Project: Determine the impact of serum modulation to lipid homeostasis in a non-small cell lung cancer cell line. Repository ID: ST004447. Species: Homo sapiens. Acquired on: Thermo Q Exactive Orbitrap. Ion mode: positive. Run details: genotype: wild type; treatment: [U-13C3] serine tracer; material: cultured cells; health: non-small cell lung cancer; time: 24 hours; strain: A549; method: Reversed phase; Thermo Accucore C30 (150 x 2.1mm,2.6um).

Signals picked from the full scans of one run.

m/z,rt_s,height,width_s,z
573.251,31,5.1e6,2,1
325.125,31,2.3e6,2,1
589.225,31,1.8e6,2,1
239.106,31,9.8e5,74,-
573.251,56,5.4e6,2,1
589.225,56,1.7e6,2,1
321.173,102,1.1e6,29,1
558.421,106,7.1e5,18,1
616.462,107,6.5e5,14,1
397.147,127,8.5e5,24,-
573.252,128,4.7e6,22,1
325.125,128,2.7e6,26,1
348.201,131,8.2e5,28,-
258.110,131,3.7e6,24,1
280.092,131,7.7e5,19,-
274.165,132,1.2e6,24,-
295.115,132,1.1e6,19,-
290.159,132,1.0e6,23,1
272.149,132,6.3e5,24,-
232.154,133,8.0e5,25,-
279.120,133,6.8e5,18,-
397.183,133,6.5e5,21,1
297.131,133,6.5e5,19,-
353.157,133,8.7e5,21,1
267.120,133,6.6e5,20,-
325.162,136,9.7e5,22,1
337.162,136,8.0e5,21,-
339.141,136,7.6e5,21,-
399.199,136,6.9e5,22,-
309.131,136,6.5e5,21,-
367.173,136,8.6e5,22,1
383.204,136,6.9e5,25,-
381.188,137,9.4e5,22,1
341.157,137,8.8e5,22,-
334.186,138,1.3e6,26,-
302.196,138,8.0e5,29,-
332.206,138,7.3e5,29,1
323.146,138,1.0e6,21,1
311.146,138,1.0e6,19,1
320.206,138,8.4e5,32,1
392.227,138,7.8e5,32,1
339.120,138,7.5e5,25,-
304.175,138,7.3e5,28,-
369.188,138,6.9e5,22,1
374.217,138,6.3e5,29,1
589.226,139,2.6e6,32,-
318.191,139,2.0e6,29,-
425.214,139,6.5e5,23,1
357.131,139,8.2e5,31,-
376.233,141,9.9e5,32,-
336.201,142,1.1e6,31,-
418.243,142,6.3e5,35,-
383.146,142,6.6e5,31,-
362.217,145,2.2e6,34,1
346.222,145,8.4e5,34,-
341.100,145,7.4e5,40,-
432.259,145,7.4e5,35,-
378.212,148,2.0e6,39,-
399.142,152,9.1e5,35,1
376.259,155,7.2e5,35,-
274.274,162,1.8e6,35,-
304.300,174,2.6e6,51,-
267.172,213,1.1e6,42,1
333.334,243,6.4e5,55,1
332.331,248,2.5e6,56,-
487.355,286,1.1e6,44,-
315.174,289,1.4e6,43,1
530.288,294,7.7e5,45,1
496.340,357,3.0e6,49,-
497.343,362,7.9e5,48,-
524.335,369,6.8e5,46,-
522.355,377,1.0e6,63,-
550.351,395,1.3e6,50,-
515.387,461,2.0e6,43,1
650.439,557,6.5e5,42,1
524.371,576,3.1e6,34,1
543.418,689,1.8e6,25,-
284.294,706,7.2e5,20,1
628.194,763,8.0e5,147,-
819.516,775,9.1e5,10,1
391.284,776,3.1e7,14,1
413.266,776,1.3e7,16,1
803.543,776,6.2e6,10,1
436.341,776,5.7e6,15,1
798.587,776,4.7e6,9,1
429.240,776,3.6e6,16,1
209.080,776,1.2e6,14,-
702.213,813,1.3e6,45,1
368.425,834,4.3e6,14,1
326.341,857,1.5e6,9,1
298.310,859,1.1e6,10,1
312.326,862,1.8e7,10,1
776.233,887,1.9e6,19,1
678.506,887,7.4e5,24,-
326.341,892,1.5e6,9,1
774.281,893,1.3e6,8,1
488.394,900,1.7e6,7,1
493.350,900,6.5e5,6,1
884.544,904,4.0e6,7,1
338.341,912,1.2e7,64,1
360.323,916,1.7e6,67,-
589.225,921,9.7e5,2,1
340.357,922,2.2e6,8,1
776.580,939,7.2e5,8,1
686.182,941,8.0e5,25,1
696.475,941,9.0e5,10,1
850.252,943,2.6e6,9,1
679.448,946,1.3e6,6,1
702.505,959,6.5e5,23,-
680.522,960,9.0e6,11,1
573.251,961,4.7e6,2,1
325.125,961,1.8e6,14,1
589.225,961,1.7e6,2,1
397.146,961,7.9e5,3,1
706.538,967,6.0e6,11,1
780.539,967,2.1e6,11,1
429.372,971,2.6e6,7,1
469.365,971,1.0e6,5,1
806.554,972,7.7e5,24,1
778.538,975,1.7e6,13,1
675.543,975,8.4e6,9,1
838.559,975,1.5e6,8,1
791.307,975,1.2e6,5,1
774.280,975,6.8e5,6,1
697.525,976,6.6e5,8,1
728.521,978,6.6e5,27,1
516.425,980,2.4e6,6,1
700.488,980,1.4e6,10,1
521.381,980,1.0e6,6,1
1373.825,980,7.5e5,6,1
678.506,981,2.5e7,10,1
804.553,983,2.6e6,15,-
805.556,986,1.2e6,15,-
723.540,987,1.2e6,8,1
701.559,988,1.4e7,8,1
710.614,989,8.7e6,8,1
924.269,989,3.5e6,7,1
732.596,989,7.3e5,8,1
704.522,990,2.9e7,21,1
726.504,990,1.8e6,20,1
694.538,994,1.1e6,10,1
760.200,994,9.6e5,16,1
754.537,996,2.4e6,10,1
531.407,996,1.3e6,16,1
706.528,1000,2.9e6,20,1
366.372,1000,6.4e5,28,-
830.569,1004,8.1e5,10,1
677.559,1005,9.7e5,8,1
855.653,1005,2.0e6,5,1
752.519,1007,1.3e6,23,1
730.538,1008,2.4e7,29,1
689.559,1012,7.2e6,8,1
536.165,1016,5.9e6,13,1
692.522,1016,6.3e6,10,1
802.535,1022,7.5e5,9,1
780.553,1023,1.7e7,10,1
718.538,1024,9.7e6,21,1
715.582,1025,1.0e6,6,1
693.600,1025,2.1e6,6,1
998.289,1026,3.3e6,6,1
768.553,1029,6.7e5,10,1
664.527,1030,2.2e6,11,1
808.571,1031,1.1e7,19,1
723.569,1031,1.1e7,9,1
1194.817,1031,7.0e5,8,1
738.506,1032,9.0e5,6,1
740.518,1033,6.4e5,19,-
835.589,1034,1.0e6,21,-
734.569,1034,9.6e5,11,1
794.569,1035,1.1e6,17,1
766.531,1036,8.0e5,9,-
764.522,1036,1.7e6,8,1
744.553,1040,7.8e6,23,1
834.219,1040,9.3e5,12,1
681.522,1040,1.4e6,6,1
752.519,1040,9.7e5,9,1
691.546,1041,7.7e5,19,1
778.534,1042,7.2e5,13,1
806.568,1043,5.3e7,10,1
725.555,1043,2.0e7,8,1
756.552,1043,1.2e7,14,1
828.550,1043,2.8e6,10,1
770.567,1043,2.4e6,19,1
690.543,1043,1.8e6,20,-
776.578,1043,6.5e5,8,1
703.575,1044,2.3e8,8,1
741.528,1044,1.3e6,10,-
854.565,1045,9.9e5,11,-
544.456,1045,7.5e5,9,1
834.589,1045,3.2e6,11,-
832.583,1047,2.3e7,10,1
744.492,1047,1.8e6,8,1
710.546,1047,9.1e5,8,-
706.537,1048,3.2e8,9,1
728.518,1048,1.7e7,7,1
727.037,1048,6.6e5,6,2
568.533,1049,6.9e5,7,1
757.573,1049,1.3e6,5,-
764.556,1050,3.0e6,8,1
565.528,1051,1.9e6,6,1
